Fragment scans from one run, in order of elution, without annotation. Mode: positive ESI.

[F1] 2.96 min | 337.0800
73.0631 21
153.1268 12
337.0755 100

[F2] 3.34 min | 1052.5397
107.0478 11
135.0828 11
159.0785 10
173.0949 10
227.0835 100
228.0840 15
249.1476 17
281.1784 21
282.1787 5
327.1933 10
475.2475 19
493.2592 16
511.1578 3
511.2217 14
565.3146 67
704.3544 19
741.3802 5
795.3611 50
796.3693 14
817.4373 9
849.4619 11
1035.4976 11

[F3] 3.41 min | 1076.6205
73.0647 17
135.0805 30
159.0773 17
167.0702 10
209.1141 19
251.1646 100
263.1257 6
278.1523 5
281.1748 32
307.1688 7
325.1776 5
493.2582 8
535.2676 5
565.3193 22
566.3218 13
609.3198 7
742.3754 5
765.7808 5
777.3931 11
817.4285 8
819.4410 14
849.4531 15

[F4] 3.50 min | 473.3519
71.0822 4
97.0624 10
101.0587 19
117.0896 3
248.1680 94
285.1698 8
286.1689 4
473.3449 100

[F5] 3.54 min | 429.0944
73.0473 26
100.1100 27
147.0673 55
267.1192 100
268.2647 36
271.2091 20
310.2833 20
341.0142 99
342.0255 13

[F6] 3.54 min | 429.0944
340.1671 100
341.0177 32
342.0203 50
408.2196 35

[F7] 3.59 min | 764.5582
89.0570 23
133.0876 10
183.1030 6
453.2831 11
459.2439 6
519.3164 4
543.1676 2
549.3271 7
590.7592 5
601.2033 6
601.3189 5
707.4902 5
764.5508 100

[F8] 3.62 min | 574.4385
71.0858 11
87.0443 15
87.0808 6
91.0561 8
117.0683 6
133.0871 6
171.1757 5
179.1430 5
230.1504 7
244.9511 4
347.0199 5
379.3055 4
574.4327 100

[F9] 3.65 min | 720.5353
87.0444 9
89.0600 8
91.0547 4
131.0692 10
133.0824 5
177.0219 10
221.1332 4
357.9195 4
505.3078 4
680.7261 3
685.4545 3
702.2643 5
720.5259 100

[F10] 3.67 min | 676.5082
85.1004 10
89.0583 15
101.0584 11
103.0757 9
135.0790 11
171.1710 5
219.1185 4
252.9198 7
461.2732 14
676.5013 100

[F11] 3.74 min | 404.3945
64.9797 27
71.0828 75
80.0239 100
162.1329 72
197.0765 61
213.1073 92
294.2307 72

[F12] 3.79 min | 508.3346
73.0649 13
123.0415 23
131.0698 5
135.0805 31
173.0937 10
191.1045 3
195.0034 16
209.1158 42
251.1622 13
254.2889 9
281.1786 11
309.2986 6
346.3341 29
386.3308 12
448.2814 17
449.3898 6
466.2938 100
476.3703 9
492.3051 18

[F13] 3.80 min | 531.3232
62.9816 9
71.0879 5
73.0283 24
84.0897 9
104.1049 16
133.0824 8
167.9787 43
184.0695 5
247.2083 6
371.1652 5
470.2212 9
470.2623 100
471.2686 12
473.2778 5

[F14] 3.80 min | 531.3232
104.1073 17
109.0974 10
145.0839 4
167.9789 12
452.3878 7
470.2616 30
514.3896 4
531.3160 100

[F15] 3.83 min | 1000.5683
147.1152 6
175.1128 100
175.1395 7
190.0901 7
249.1427 10
321.1469 8
395.2252 9
459.2600 9
460.2617 5
493.2530 6
611.3560 6
699.3827 12
703.3658 7
704.3668 11
744.3919 15
830.8132 6
849.4605 7
941.0369 5
942.1907 9
983.5282 50
984.5311 24
1000.5575 34

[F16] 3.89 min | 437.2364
89.0588 21
113.0590 8
155.0073 6
208.0733 6
209.1174 6
356.1192 6
437.2310 100

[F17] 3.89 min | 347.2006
64.9773 28
83.0490 72
96.0555 39
145.0291 14
182.9488 100
270.2481 96
303.1913 18

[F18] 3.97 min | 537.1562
73.0445 6
173.0939 21
189.0209 10
223.0613 15
223.9904 9
281.0507 33
281.1722 11
287.3067 30
341.0140 20
342.0220 7
347.1877 8
355.0684 100
371.0999 23
372.1017 25
429.0916 28
431.2000 12
455.2306 3

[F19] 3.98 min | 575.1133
209.0751 16
427.2372 14
559.3849 5
575.1061 100

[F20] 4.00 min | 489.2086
121.0618 79
210.1847 69
227.1764 100
330.2115 24
405.1936 60
415.2029 22
453.2148 33

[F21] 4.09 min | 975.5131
195.0966 100
438.2771 57
514.1679 84
727.6547 27

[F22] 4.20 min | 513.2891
117.0900 27
167.1074 20
199.1318 16
268.2038 8
348.9275 26
384.2296 19
431.1207 18
513.2832 100

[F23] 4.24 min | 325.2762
77.0384 14
152.0452 3
181.0878 25
266.1385 7
325.2735 100

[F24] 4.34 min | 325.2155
88.0760 100
88.2623 4
138.1265 19
162.0189 17

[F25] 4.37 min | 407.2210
81.0196 9
94.0276 11
104.9917 4
109.0497 3
123.0811 25
164.1056 11
166.9684 12
192.1357 6
221.1795 20
250.1769 24
320.1934 7
325.2108 100
326.2158 21
389.2324 4

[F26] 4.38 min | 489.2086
116.0782 39
123.0404 18
172.0494 55
269.1364 16
286.1335 28
325.2052 72
397.7808 45
407.2057 100

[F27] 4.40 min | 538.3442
106.9677 7
121.0520 6
145.0239 4
184.0750 11
191.1057 12
209.1170 18
247.1317 4
253.1421 13
281.1728 100
282.1766 14
341.1760 3
348.1043 10
407.1504 8
457.2423 9

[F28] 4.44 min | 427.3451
64.9773 100
150.0659 15
225.0737 45
343.1524 75
353.1857 80

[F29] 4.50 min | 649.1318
272.1920 4
300.2213 15
649.1229 100

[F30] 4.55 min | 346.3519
91.0538 22
124.0431 5
203.1082 4
264.9586 12
346.3478 100

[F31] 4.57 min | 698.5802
82.9434 14
99.0788 3
109.0989 5
282.8626 8
294.9451 14
698.5711 100

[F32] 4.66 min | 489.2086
123.0399 4
123.1164 8
253.1080 30
329.0582 8
472.3337 5
489.2032 100

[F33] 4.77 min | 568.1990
73.0484 17
97.1015 6
147.0661 26
148.0632 8
163.0588 3
180.8949 7
223.0629 19
237.0789 46
266.9982 19
281.0179 6
281.0499 68
282.0547 4
326.9643 6
341.0190 26
355.0690 100
356.0708 18
371.1012 17
415.0349 9
451.2783 8
490.0538 5

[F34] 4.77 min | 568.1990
83.0858 5
100.1107 14
147.0657 10
181.0726 6
196.1050 10
223.0641 13
237.0788 18
281.0506 42
282.0504 8
297.0826 13
298.0811 7
311.0951 15
355.0707 30
371.1009 100
372.0993 12
385.1284 4
415.0372 11
429.0928 8
445.1199 6
503.1038 13
504.1043 6
519.1396 16

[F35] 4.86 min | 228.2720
64.9775 2
119.0861 11
135.0799 11
228.2683 100

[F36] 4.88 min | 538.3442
99.1153 8
105.0303 8
135.0781 15
173.0945 11
207.0321 11
209.1190 9
210.1205 6
215.1458 5
223.0631 100
224.0644 34
253.0861 4
267.1620 5
281.0511 71
281.1749 45
282.0518 42
297.0839 8
417.0268 4
431.0649 9
489.0460 3
503.0987 6
504.1021 4
521.3112 5

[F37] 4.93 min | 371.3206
71.0867 23
73.0477 18
101.0597 15
111.0446 100
113.0816 5
121.0501 3
129.0545 33
147.0642 25
155.1069 5
209.0749 2
266.7526 3
267.0005 36
267.9999 4
269.7935 2
272.9655 2
311.2151 2
353.3181 6
355.0705 12
356.0692 2

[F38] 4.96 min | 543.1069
112.1197 2
123.1183 9
193.0823 6
197.9799 3
209.0287 4
282.0535 4
283.0503 12
285.0463 5
357.1626 3
373.1573 4
543.0999 100

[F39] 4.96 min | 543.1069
227.0624 2
284.0443 2
296.9808 3
343.1339 2
543.1002 100

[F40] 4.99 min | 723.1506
113.0648 5
115.0758 15
206.9327 15
327.2308 11
706.5339 6
723.1403 100

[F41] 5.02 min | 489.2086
209.1144 89
250.1799 33
342.0197 57
472.3292 100

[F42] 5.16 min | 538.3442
73.0640 19
149.0456 10
170.1509 18
173.0954 6
209.1181 19
223.0627 13
224.0682 9
281.0468 5
281.1749 100
282.0449 11
282.1817 15
326.9614 14
341.0151 7
397.2599 10
415.0346 7
431.0699 9
456.1350 6
456.9670 6
505.1266 6
521.1174 6
521.3035 6
522.1129 11

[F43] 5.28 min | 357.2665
73.0458 49
181.0828 18
269.9988 100
311.1880 35

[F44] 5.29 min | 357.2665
73.0473 5
97.0994 8
211.0945 2
265.1032 9
297.2193 8
357.2621 100

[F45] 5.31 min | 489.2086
99.0420 61
341.0182 84
369.1854 100
371.1643 32
453.2217 78

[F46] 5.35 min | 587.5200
207.0880 5
250.1771 100
251.1787 13
313.2762 4
527.9014 2
528.9082 2

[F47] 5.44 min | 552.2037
73.0468 20
74.0469 2
113.0576 6
147.0639 7
207.0319 12
221.0844 22
222.0833 8
223.0627 23
224.0652 5
267.0000 25
281.0513 37
282.0541 4
297.0846 4
297.1563 3
341.0170 36
355.0704 100
356.0681 14
368.2105 3
371.1009 22
429.0880 3
430.0969 2
432.1837 4

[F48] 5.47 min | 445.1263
71.0847 53
82.9457 67
149.0217 100
209.0787 28
222.9621 23
325.3696 43
340.3122 30
341.0128 87
355.0710 56

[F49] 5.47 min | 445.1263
73.0444 23
74.0453 37
143.0144 100
179.0667 52
235.1712 17
266.9997 12
286.1811 39
315.1807 32
328.9280 28
341.0164 75
355.0702 55
363.1560 18

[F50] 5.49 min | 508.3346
73.0666 9
89.0602 7
131.1116 5
162.0975 8
173.0954 5
209.1185 35
210.1213 13
230.9536 10
251.1652 100
281.1707 14
425.7672 3
491.2012 6
491.4341 9

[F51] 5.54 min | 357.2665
131.0735 72
265.1030 100
285.0647 91

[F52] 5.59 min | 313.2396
297.2587 100

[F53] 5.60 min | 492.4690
89.0610 23
133.0830 13
151.0972 27
175.1089 27
186.9760 14
195.1227 100
329.2417 8
335.2782 39
336.2776 8
432.0815 22
492.4648 38

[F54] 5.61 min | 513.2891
105.0262 32
106.0850 100
133.0868 58
339.1767 12
367.1555 14
426.8142 33

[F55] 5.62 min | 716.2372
73.0481 21
73.0626 7
133.0845 5
147.0648 13
207.0318 7
208.0340 8
221.0836 9
223.0600 6
237.0791 23
266.9988 18
281.0495 20
297.0833 5
341.0158 53
355.0691 100
356.0685 22
371.1018 24
415.0391 7
429.0891 79
445.1156 14
508.1779 7
601.5130 13
656.4587 6

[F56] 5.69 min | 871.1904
184.9952 9
425.1727 5
426.9700 7
567.3800 10
643.8654 2
871.1808 100

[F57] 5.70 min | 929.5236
286.9885 46
502.2403 11
655.1625 4
727.2292 24
778.5492 2
895.8022 10
929.5129 100

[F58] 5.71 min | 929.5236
64.9791 6
252.1967 11
304.9982 5
652.5396 5
666.5099 8
929.5145 100

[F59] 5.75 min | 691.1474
73.0474 44
215.1407 20
224.0644 21
283.0492 17
284.0452 34
299.3479 26
341.0176 26
345.0155 15
355.0641 23
356.0724 25
357.0669 100
358.0685 17
358.3454 18
373.0421 30
373.1048 28
374.1041 24
375.0973 19
432.0841 27
433.0821 31
434.0928 28
650.3175 31
653.8915 18

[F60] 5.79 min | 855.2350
60.0803 5
86.0936 7
184.0738 100
222.0900 5
242.1086 4
283.0434 4
283.2896 5
355.0687 6
360.0660 6
373.1040 6
396.1761 5
433.0942 8
469.3237 9
506.1132 3
516.8920 7
620.4109 4
802.5231 3
846.1321 5

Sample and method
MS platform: 6560 Q-TOF LC/MS
Study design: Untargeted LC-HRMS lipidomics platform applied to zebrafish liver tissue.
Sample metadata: run type: pooled QC
Dataset: Lipidomics of zebrafish liver tissues
Tags: lipidomics
